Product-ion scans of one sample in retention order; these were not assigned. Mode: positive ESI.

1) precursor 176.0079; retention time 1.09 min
97.9963 40
101.0018 13
106.9999 41
116.0057 100
117.0027 29
117.9996 9
125.0115 45
137.0006 51
146.0070 77
147.0054 10

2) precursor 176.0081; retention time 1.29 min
97.9951 17
106.9999 40
108.9934 10
116.0053 100
117.0040 21
125.0107 38
137.0034 23
138.0022 8
146.0073 62
147.0057 19

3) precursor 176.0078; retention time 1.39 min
97.9944 16
106.9997 37
107.9971 10
116.0048 100
117.0023 15
118.0017 11
125.0101 17
137.0020 16
146.0065 74
147.0048 17

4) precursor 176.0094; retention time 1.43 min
97.9941 36
100.9990 6
106.9996 37
108.9935 10
116.0047 100
117.0004 17
125.0096 32
137.0025 24
146.0079 36
147.0060 14

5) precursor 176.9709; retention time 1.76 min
97.9939 15
101.0033 19
106.9994 27
116.0051 100
117.0037 14
118.0001 9
125.0125 15
129.0054 7
137.0019 16
146.0074 32

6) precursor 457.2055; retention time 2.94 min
149.1021 5
151.0794 5
175.1134 7
186.1188 9
195.1184 8
217.1080 6
241.0952 5
343.1838 5
455.2210 10
457.2038 100

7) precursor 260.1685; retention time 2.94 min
106.0643 11
136.9546 6
162.1267 8
175.1123 7
179.1053 10
185.1159 47
205.1618 11
206.1609 7
242.1895 100
243.1931 11

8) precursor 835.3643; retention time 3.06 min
172.1128 15
231.0586 8
235.0899 7
279.0796 26
285.1058 21
302.1313 33
303.1352 6
393.1584 23
415.2159 24
835.3638 100

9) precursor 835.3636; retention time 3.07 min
172.1125 13
231.0601 13
279.0807 32
285.1061 19
296.1063 13
302.1327 54
393.1604 33
394.1619 8
415.2170 23
835.3642 100

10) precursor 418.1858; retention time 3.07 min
177.0882 100
207.0990 59
231.0607 12
253.1406 12
279.0803 12
283.1510 83
359.2030 59
404.1879 69
404.6907 22
405.1889 14

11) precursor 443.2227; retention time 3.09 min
109.0679 11
147.0828 15
157.0992 10
177.0873 18
189.1248 8
196.1313 10
199.1083 11
207.1000 9
381.1820 10
443.2210 100

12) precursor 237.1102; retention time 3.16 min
105.0689 15
162.0913 12
163.0751 6
172.0960 10
221.2252 8
237.1092 100

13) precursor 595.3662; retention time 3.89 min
143.0909 3
551.3814 7
552.3796 7
595.3675 100

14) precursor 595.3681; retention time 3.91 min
157.1048 1
283.2019 2
327.2003 1
409.2748 2
451.2868 1
551.3744 11
552.3812 5
553.3854 2
595.3679 100

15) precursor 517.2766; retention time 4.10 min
138.0900 11
164.0714 24
182.0821 18
183.1081 13
207.1107 23
208.1161 10
231.1399 9
249.1295 10
280.1649 8
517.2763 100

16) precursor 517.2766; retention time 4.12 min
98.0949 9
164.0689 15
182.0798 17
207.0797 9
207.1133 23
225.0872 9
264.1391 9
265.1366 9
274.1575 9
517.2765 100

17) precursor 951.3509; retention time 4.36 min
392.1721 26
485.6689 100
486.6630 14
513.2195 17
932.3803 27
933.3810 40
934.3763 46

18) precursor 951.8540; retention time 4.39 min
392.1742 96
414.1578 45
415.1562 45
485.6643 100
486.1682 86
821.3271 64
867.3265 48
904.3826 44
932.3788 69
933.3844 86

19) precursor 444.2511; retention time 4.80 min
139.1118 9
156.1378 15
157.0413 11
157.1023 12
175.1115 10
189.0700 9
271.1109 20
426.2411 100
427.2438 23
428.2389 38

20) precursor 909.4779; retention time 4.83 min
234.1474 7
466.2343 100
467.2368 29
468.2315 26
469.2362 5

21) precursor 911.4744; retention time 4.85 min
234.1476 7
466.2330 100
467.2362 34
468.2306 37
469.2334 7

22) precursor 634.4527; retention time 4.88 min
151.0758 71
152.0791 6
236.1642 4
264.1606 100
265.1630 20
377.2437 16
378.2456 4
504.3414 4

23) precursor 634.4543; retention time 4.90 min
111.0440 4
151.0770 76
152.0791 10
236.1652 5
264.1621 100
265.1640 28
377.2453 27
378.2476 4
504.3446 6

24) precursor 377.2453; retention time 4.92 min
151.0750 99
152.0774 26
236.1630 16
264.1607 54
265.1605 12
299.1602 19
336.7038 100
337.2063 43
337.7065 10
377.2428 67

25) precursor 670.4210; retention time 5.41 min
468.3107 7
670.4194 100

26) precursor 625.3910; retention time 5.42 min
173.1300 3
313.1778 4
393.9733 4
457.9768 3
622.0305 9
622.4439 5
623.0192 4
623.3107 3
623.4350 6
625.3904 100

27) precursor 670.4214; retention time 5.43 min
186.0819 11
242.1421 16
440.3134 18
468.3095 18
670.4207 100

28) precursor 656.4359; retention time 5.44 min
179.0974 2
286.1408 2
306.1763 1
393.2836 5
394.3078 2
475.3228 2
504.3751 2
506.3643 2
584.3359 2
656.4348 100

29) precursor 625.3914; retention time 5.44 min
155.0691 3
171.0616 4
290.9177 3
413.9756 4
476.9891 4
540.0032 3
622.0289 10
622.4456 3
623.0245 6
625.3935 100

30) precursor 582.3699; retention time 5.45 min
172.0713 5
186.1118 7
199.0906 9
199.1830 8
227.1772 5
331.1758 8
453.3568 5
566.4405 9
579.2491 5
582.3660 100

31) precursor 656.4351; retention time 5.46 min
280.1958 3
286.1446 6
315.1599 2
318.1821 5
341.2654 2
393.2800 9
656.4343 100

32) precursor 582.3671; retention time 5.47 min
199.0928 4
199.1794 5
227.1771 6
243.1194 6
331.1658 4
566.4280 8
567.4396 5
582.3682 100

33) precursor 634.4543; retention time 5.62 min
151.0751 63
237.1690 4
264.1594 100
265.1616 13
337.1044 5
338.1082 3
361.2296 5
377.2439 10
378.2440 9
505.3477 3

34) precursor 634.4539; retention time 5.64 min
151.0752 67
152.0767 9
236.1621 5
264.1596 100
265.1619 26
266.1634 6
337.1002 8
362.2385 5
377.2440 20
504.3422 6

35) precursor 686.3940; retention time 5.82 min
114.0913 18
142.0861 57
210.1501 29
242.1386 47
243.1423 20
355.2217 44
356.2276 11
482.3226 100
483.3217 52
484.3335 12

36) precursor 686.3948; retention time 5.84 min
114.0911 16
142.0863 49
210.1489 13
242.1386 35
243.1429 9
355.2229 32
356.2282 5
482.3235 100
483.3265 20
484.3339 6

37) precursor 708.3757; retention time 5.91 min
182.0846 5
290.0947 5
549.2849 18
550.2881 7
708.3752 100

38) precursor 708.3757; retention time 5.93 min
183.0627 6
192.1371 5
196.1337 9
394.3293 6
419.1819 8
549.2914 20
708.3760 100

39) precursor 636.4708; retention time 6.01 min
111.0463 4
111.0802 7
153.0914 76
154.0944 5
238.1817 4
266.1754 100
267.1778 16
268.1816 4
379.2584 16
506.3579 3

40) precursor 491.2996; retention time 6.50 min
111.0418 4
353.2032 8
491.2958 100

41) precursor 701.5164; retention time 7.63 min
374.3055 5
396.0585 22
397.0656 8
398.0576 3
399.0503 4
701.5175 100

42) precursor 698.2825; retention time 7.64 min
396.0569 100
397.0602 12
398.0573 16
455.3569 15
487.3765 11

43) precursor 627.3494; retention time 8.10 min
173.0197 5
271.1640 7
321.2401 5
475.3079 7
625.2637 8
627.3510 100

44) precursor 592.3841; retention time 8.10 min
105.0346 7
106.0341 5
121.0665 6
149.0594 100
150.0628 17
193.0842 3
277.2170 7
337.1041 4
592.3849 40

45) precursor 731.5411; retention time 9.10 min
156.1396 8
157.1399 5
200.1650 100
201.1685 16
714.5157 14
715.5224 6
731.5404 18

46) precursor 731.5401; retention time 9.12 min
156.1380 10
200.1645 100
201.1696 29
233.1920 11
714.5155 17
715.5081 5
731.5396 21

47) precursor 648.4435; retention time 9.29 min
200.1632 3
254.1003 4
299.1646 4
627.4720 3
648.4436 100

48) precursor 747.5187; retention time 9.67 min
160.0809 13
216.1420 100
217.1455 25
218.1419 6
745.4630 8
747.5146 9

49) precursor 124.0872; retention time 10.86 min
123.0924 22
124.0868 100

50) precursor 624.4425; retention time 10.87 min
495.2921 7
621.4356 100
622.0331 4
622.4390 60

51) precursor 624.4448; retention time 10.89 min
495.2935 3
621.4354 100
622.4374 65

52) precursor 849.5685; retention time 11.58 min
216.9192 7
301.2094 5
577.3719 9
849.5690 100

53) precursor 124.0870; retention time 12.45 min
107.0628 6
124.0867 100

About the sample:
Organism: Cyanobacteria
Acquired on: maXis
Project: Cyanobacteria Plate 32 33 34
Accession: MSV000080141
